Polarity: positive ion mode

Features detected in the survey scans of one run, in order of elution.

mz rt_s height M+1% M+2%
147.955 7 2.7e1 - -
156.966 7 1.0e1 - -
146.964 8 1.5e1 - -
188.986 11 1.2e1 - -
153.965 11 7.1e0 - -
439.785 11 4.1e0 - -
185.991 12 1.3e1 - -
146.960 12 1.2e1 - -
291.893 12 1.1e1 - -
147.960 13 1.8e1 - -
440.772 13 8.1e0 - -
153.135 13 5.1e0 - -
267.898 14 1.1e1 - -
142.960 14 1.0e1 - -
163.968 14 9.1e0 - -
146.073 14 4.1e0 - -
300.867 15 1.3e1 - -
385.849 15 8.1e0 - -
110.984 16 9.6e0 - -
128.032 16 6.1e0 - -
128.956 17 1.6e1 - -
195.914 17 6.8e0 - -
211.439 18 6.1e0 - -
386.849 19 1.0e1 - -
158.004 19 8.1e0 - -
102.969 20 9.7e0 - -
283.058 22 5.1e0 - -
281.062 23 2.4e1 - -
144.967 24 1.5e1 - -
126.971 24 8.1e0 - -
273.883 24 7.1e0 - -
411.784 24 7.1e0 - -
147.956 26 2.5e1 - -
108.964 26 1.1e1 - -
298.871 26 9.1e0 - -
236.941 26 8.1e0 - -
291.896 27 9.2e0 - -
133.981 27 8.6e0 - -
101.013 27 7.1e0 - -
155.974 28 1.1e1 - -
